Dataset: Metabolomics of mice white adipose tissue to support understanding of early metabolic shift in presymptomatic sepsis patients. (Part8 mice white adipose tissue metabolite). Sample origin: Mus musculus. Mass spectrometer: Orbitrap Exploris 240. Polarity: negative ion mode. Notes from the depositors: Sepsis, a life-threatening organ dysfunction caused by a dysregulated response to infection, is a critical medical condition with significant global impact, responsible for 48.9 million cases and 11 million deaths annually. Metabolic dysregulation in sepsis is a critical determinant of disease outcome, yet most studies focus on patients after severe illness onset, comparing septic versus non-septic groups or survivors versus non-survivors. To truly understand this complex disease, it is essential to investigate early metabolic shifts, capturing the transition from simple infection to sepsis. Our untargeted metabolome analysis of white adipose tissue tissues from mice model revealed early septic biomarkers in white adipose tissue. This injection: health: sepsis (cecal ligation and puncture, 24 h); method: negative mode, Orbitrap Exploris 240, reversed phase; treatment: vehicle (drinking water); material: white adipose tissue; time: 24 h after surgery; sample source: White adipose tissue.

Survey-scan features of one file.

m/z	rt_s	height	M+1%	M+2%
159.078	88	6.1e5	-	-
283.078	88	6.1e5	9	-
119.035	88	4.6e5	-	-
324.094	88	4.3e5	-	-
206.973	90	7.3e5	5	-
155.874	91	9.1e5	-	-
178.978	91	8.4e5	-	-
215.869	91	7.6e5	-	-
157.872	91	6.8e5	-	-
135.902	91	6.6e5	-	-
217.866	91	5.1e5	-	-
225.897	92	8.7e5	3	33
217.083	93	6.5e6	9	-
425.081	93	4.2e6	14	8
88.040	93	3.9e6	2	-
231.932	93	2.4e6	-	-
247.094	93	2.4e6	-	-
187.942	93	2.0e6	-	-
189.088	93	1.9e6	-	-
130.062	93	1.2e6	-	-
533.106	93	8.1e5	-	-
216.099	93	7.4e5	-	-
274.105	93	7.4e5	-	-
243.028	93	4.8e5	-	-
219.099	93	4.6e5	-	-
261.073	93	4.4e5	-	-
226.996	94	1.1e7	6	31
305.013	94	6.9e6	9	2
112.986	94	5.2e6	1	-
173.009	94	5.1e6	7	1
99.009	94	2.4e6	4	-
347.025	94	1.6e6	13	-
129.019	94	1.2e6	5	-
191.020	94	1.2e6	6	-
111.009	94	9.7e5	4	-
142.999	94	8.0e5	6	-
208.986	94	6.6e5	-	-
287.002	94	6.1e5	12	-
202.079	94	5.5e5	16	-
365.036	94	7.9e5	14	-
254.015	94	7.2e5	6	-
133.014	96	1.4e6	4	-
166.018	96	7.9e5	4	5
315.885	96	6.0e5	8	64
275.089	97	8.9e5	11	-
207.837	104	5.7e5	2	33
132.868	105	6.0e5	-	-
134.865	106	4.8e5	-	-
235.926	107	1.9e6	4	2
225.897	107	1.8e6	3	28
215.869	107	1.6e6	2	65
135.902	107	1.4e6	1	-
125.873	107	1.4e6	2	65
205.840	107	6.0e5	-	-
207.931	107	5.8e5	4	-
322.045	109	8.8e5	11	-
68.996	109	7.1e5	-	-
332.068	110	2.5e6	13	2
145.931	110	1.6e6	2	1
260.994	110	1.0e6	-	-
217.004	110	5.4e5	-	-
288.078	110	4.9e5	11	-
262.002	110	4.7e5	-	-
378.073	110	4.7e5	15	-
323.029	113	1.9e6	9	2
203.104	114	1.2e6	8	-
68.996	115	5.0e5	-	-
178.978	116	9.6e5	-	-
206.973	116	8.8e5	-	-
160.842	116	4.4e5	2	97
317.937	118	5.8e5	10	60
215.868	122	1.6e6	2	62
225.897	122	1.5e6	3	33
135.902	122	1.3e6	2	30
205.840	122	6.0e5	-	-
100.934	122	4.6e5	-	-
125.873	123	1.3e6	2	64
207.837	123	6.4e5	-	-
171.947	124	4.2e5	-	-
243.968	125	2.0e6	-	-
89.024	126	3.1e7	3	1
187.042	126	3.1e6	6	1
231.967	126	2.5e6	-	-
186.046	126	7.7e5	-	-
231.099	126	1.7e6	10	-
232.976	126	4.8e5	10	17
68.996	127	5.6e5	-	-
178.920	128	6.7e5	1	32
244.130	130	9.1e5	12	-
217.119	132	7.2e5	9	-
306.050	134	1.5e6	9	2
135.902	138	1.4e6	-	-
125.873	138	1.3e6	-	-
100.934	138	8.0e5	-	-
292.966	140	9.5e5	-	-
187.942	140	8.6e5	-	-
396.012	140	7.8e5	16	-
178.978	142	9.3e5	-	-
132.868	142	5.2e5	-	-
134.865	142	4.5e5	-	-
207.837	144	4.6e5	-	-
306.077	148	3.1e6	10	4
68.996	149	6.5e5	-	-
111.020	150	6.2e5	4	-
135.902	153	1.5e6	-	-
125.873	153	1.3e6	-	-
127.870	153	8.6e5	-	-
262.929	157	5.5e5	6	31
128.035	158	6.5e5	5	-
252.900	158	4.6e5	-	-
135.902	161	1.6e6	-	-
125.873	161	1.4e6	-	-
258.182	163	4.2e5	13	-
127.870	167	9.1e5	-	-
227.894	167	6.9e5	4	-
245.114	182	6.1e5	11	-
187.109	184	8.1e5	8	-
132.868	186	4.5e5	-	-
135.902	193	1.7e6	-	-
125.873	194	1.4e6	-	-
242.078	200	6.0e5	12	-
205.840	204	5.5e5	2	96
137.899	208	5.3e5	2	-
215.869	209	1.8e6	-	-
125.873	209	1.5e6	2	60
217.866	209	1.2e6	2	-
173.093	213	4.5e5	8	-
225.897	216	2.1e6	-	-
137.899	220	5.1e5	-	-
197.902	221	5.3e5	3	34
165.005	225	1.4e6	5	-
100.934	225	5.5e5	-	-
167.021	227	3.4e6	5	1
360.099	230	1.5e6	16	-
68.996	230	5.7e5	-	-
275.010	231	1.4e6	-	-
205.840	235	4.9e5	3	103
215.869	236	1.7e6	2	61
135.902	236	1.7e6	-	-
125.873	236	1.4e6	-	-
285.073	241	2.0e6	-	-
380.224	241	1.9e6	16	3
426.230	241	1.2e6	18	3
68.996	241	6.0e5	-	-
286.081	241	5.1e5	10	8
379.218	242	5.5e5	-	-
132.868	245	4.2e5	-	-
225.897	247	1.8e6	3	32
215.868	247	1.3e6	-	-
217.866	247	8.0e5	2	15
207.931	247	7.2e5	3	-
235.926	248	2.2e6	-	-
135.902	248	1.6e6	-	-
137.899	248	5.2e5	3	-
145.931	249	2.8e6	2	-
68.996	249	5.8e5	-	-
275.010	250	2.3e6	-	-
406.104	251	2.6e6	19	3
491.194	251	1.6e6	24	4
445.188	251	8.5e5	21	3
350.070	251	4.5e5	16	26
360.099	252	6.3e6	16	2
276.018	252	1.2e6	9	4
316.109	252	1.2e6	13	-
231.020	252	1.2e6	4	-
265.989	252	6.3e5	9	31
474.092	252	4.9e5	18	3
219.081	252	4.9e5	8	5
217.119	255	5.9e5	10	-
135.031	256	2.6e6	5	-
125.873	258	7.6e5	-	-
127.870	258	4.7e5	-	-
225.897	261	1.8e6	3	33
135.902	261	1.3e6	-	-
215.869	261	1.2e6	-	-
125.873	261	9.7e5	3	59
217.866	261	7.7e5	-	-
226.083	263	5.8e5	-	-
272.089	263	4.4e5	11	-
217.119	264	3.3e6	10	-
68.996	265	1.2e6	1	-
180.067	265	9.9e5	10	-
267.099	265	8.7e5	11	-
324.989	265	5.4e5	-	-
325.997	265	4.5e5	12	9
286.188	266	7.5e5	10	-
225.897	268	9.6e5	3	34
206.973	268	8.4e5	-	-
135.902	268	7.5e5	2	33
219.081	268	7.3e5	8	5
215.868	268	5.0e5	-	-
125.873	268	4.3e5	2	65
346.056	270	1.9e6	11	2
332.146	270	1.1e6	13	-
611.145	271	1.2e7	25	11
277.086	271	3.5e6	-	-
231.932	271	2.5e6	-	-
187.942	271	1.9e6	-	-
665.064	271	1.1e6	31	25
191.020	271	7.7e5	-	-
151.026	274	1.1e7	6	-
245.114	274	1.4e6	11	-
265.019	274	5.6e5	8	-
258.146	275	6.8e5	-	-
295.094	276	5.9e5	-	-
231.135	276	1.4e6	10	-
281.114	276	5.6e5	15	-
475.205	276	4.8e5	-	-
243.062	277	1.0e7	10	1
357.055	277	8.9e6	12	2
279.039	277	6.0e6	10	34
112.986	277	5.6e6	3	-
306.058	277	1.9e6	10	2
387.985	277	1.5e6	15	2
289.068	277	1.5e6	12	-
367.927	277	1.2e6	11	63
377.956	277	1.0e6	14	31
219.081	278	5.8e5	10	-
330.061	279	2.8e6	10	1
245.114	280	2.2e6	10	-
258.146	281	1.5e6	11	-
320.065	282	8.3e6	10	2
68.996	283	1.2e6	1	-
419.990	283	4.6e5	16	12
161.046	284	7.3e5	7	-
258.182	284	4.5e5	14	-
160.842	285	4.8e5	-	-
231.135	286	2.6e6	11	-
356.000	286	5.6e5	12	67
366.029	286	5.3e5	-	-
125.873	286	4.9e5	-	-
376.057	286	4.7e5	12	-
225.897	286	1.0e6	-	-
135.902	286	9.2e5	-	-
215.868	286	6.1e5	-	-
321.049	288	5.7e6	11	2
337.044	288	3.3e6	12	-
309.109	292	5.4e5	-	-
277.086	292	5.2e5	10	4
215.868	294	5.9e5	-	-
125.873	294	4.7e5	-	-
132.868	294	4.3e5	-	-
259.130	296	1.1e6	11	-
341.060	296	7.2e5	12	-
371.990	296	5.2e5	-	-
361.961	296	4.8e5	-	-
251.104	297	4.7e5	13	-
178.978	298	8.9e5	-	-
225.897	298	1.1e6	-	-
135.902	298	9.5e5	-	-
206.973	298	9.0e5	-	-
68.996	300	8.7e5	-	-
237.088	300	6.1e5	-	-
201.124	300	2.6e6	10	-
346.047	300	1.0e6	12	-
336.018	300	7.7e5	-	-
286.189	301	9.8e5	12	-
259.130	302	2.8e6	13	-
267.074	303	2.4e7	11	1
381.066	303	4.7e6	14	2
112.986	303	3.9e6	-	-
535.155	303	2.1e6	22	-
330.069	303	7.6e5	-	-
303.050	303	5.4e5	13	34
413.004	303	5.1e5	15	14
411.996	303	4.5e5	-	-
325.108	304	5.2e7	12	4
202.079	304	8.3e5	13	-
360.071	304	7.1e5	-	-
625.161	306	6.8e5	24	11
267.099	306	5.7e5	14	-
282.084	307	9.3e5	9	-
68.996	307	8.8e5	-	-
187.109	308	8.0e5	7	-
201.124	308	2.1e6	10	-
309.113	309	7.5e6	12	4
398.001	309	9.2e5	21	34
278.115	309	7.0e5	13	-
339.087	311	1.1e6	12	-
396.001	311	7.7e5	40	-
375.943	311	5.6e5	17	62
385.972	311	4.3e5	18	30
251.079	312	1.1e7	10	1
68.996	312	1.1e6	-	-
365.071	312	6.4e5	14	-
360.071	314	2.3e6	11	2
187.109	314	2.4e6	9	-
332.031	314	4.5e5	-	-
371.071	315	8.6e5	13	-
266.089	316	7.7e6	10	-
380.082	316	7.4e5	14	-
533.187	316	5.0e5	-	-
225.897	318	6.0e5	-	-
135.902	318	5.5e5	4	-
251.104	318	1.7e6	13	-
344.183	318	5.0e5	15	-
360.062	319	6.3e5	-	-
350.034	319	5.0e5	-	-
215.140	320	3.5e6	11	-
283.068	320	1.0e7	10	1
397.061	320	1.0e6	15	-
344.076	321	1.7e7	12	2
628.153	321	7.2e6	24	-
689.161	321	7.7e5	-	-
309.110	321	7.6e5	13	-
360.072	321	7.3e5	-	-
292.130	322	1.1e6	15	-
68.996	322	1.1e6	-	-
444.002	322	5.8e5	17	8
469.950	322	4.8e5	-	-
488.999	322	4.4e5	20	-
335.065	326	2.6e6	11	-
265.119	326	1.1e6	14	-
341.084	327	1.1e7	11	7
296.100	327	4.3e5	13	-
395.017	328	5.5e5	13	-
384.988	328	4.5e5	17	35
279.099	328	1.0e6	13	-
225.897	329	7.7e5	4	-
135.902	329	6.6e5	-	-
162.839	329	4.3e5	-	-
444.168	330	2.1e6	47	9
490.174	330	1.2e6	21	-
317.045	330	7.7e5	-	-
308.023	330	6.2e5	13	25
272.125	330	6.1e5	-	-
513.129	331	1.2e6	24	-
640.253	331	5.5e5	-	-
217.119	331	5.3e5	-	-
617.298	331	5.1e5	37	-
241.083	332	2.8e7	11	1
277.060	332	1.8e7	11	31
287.088	332	1.8e7	12	2
112.986	332	9.3e6	2	1
355.076	332	6.8e6	13	3
172.122	332	3.4e6	9	-
129.019	332	2.7e6	-	-
414.212	332	1.6e6	22	6
304.079	332	1.1e6	14	-
318.052	332	1.0e6	14	6
202.079	332	1.0e6	16	-
85.029	332	9.0e5	-	-
662.158	332	5.8e5	28	-
386.005	333	9.7e5	13	-
375.977	333	5.4e5	-	-
320.173	333	5.3e5	-	-
505.079	334	8.9e5	24	-
436.118	334	8.6e5	44	-
371.266	334	7.2e5	23	-
406.162	334	5.2e5	-	-
482.124	334	4.5e5	20	-
164.072	334	2.5e6	10	-
593.147	334	1.4e6	34	7
68.996	334	1.3e6	-	-
547.142	334	7.5e5	-	-
445.120	334	5.9e5	23	-
419.047	334	4.8e5	-	-
428.068	335	4.0e6	39	7
474.073	335	1.7e6	23	4
310.002	335	1.2e6	14	4
299.973	335	8.5e5	12	31
384.078	335	4.8e5	20	-
489.203	335	4.7e5	-	-
247.112	336	3.2e6	10	5
308.994	336	1.2e6	-	-
511.109	336	6.9e5	26	6
145.931	337	1.1e6	-	-
357.089	338	6.8e5	10	-
258.146	338	4.6e5	13	-
201.124	338	5.6e5	8	-
293.114	340	1.7e6	15	-
279.135	340	1.5e6	15	-
396.127	341	6.3e5	18	-
217.119	342	4.1e6	10	1
187.109	342	5.9e5	8	-
178.978	343	6.2e5	-	-
244.130	344	2.4e6	11	-
225.897	344	6.6e5	4	34
206.973	345	7.7e5	-	-
135.902	345	6.0e5	-	-
279.135	346	6.1e5	16	-
218.103	348	2.4e7	10	1
437.214	348	1.0e7	19	4
332.096	348	4.6e6	12	2
258.146	348	3.3e6	13	-
490.126	348	1.7e6	39	8
306.992	348	1.3e6	-	-
88.040	348	1.1e6	-	-
271.015	348	8.8e5	-	-
259.130	348	6.1e5	15	-
527.110	348	5.8e5	-	-
526.102	348	5.3e5	-	-
709.237	348	4.9e5	-	-
342.968	348	4.3e5	-	-
235.109	348	1.4e6	13	-
308.000	348	8.1e5	8	28
343.976	348	6.6e5	11	60
202.079	348	5.1e5	-	-
507.131	348	4.3e5	34	-
247.112	350	8.0e5	11	-
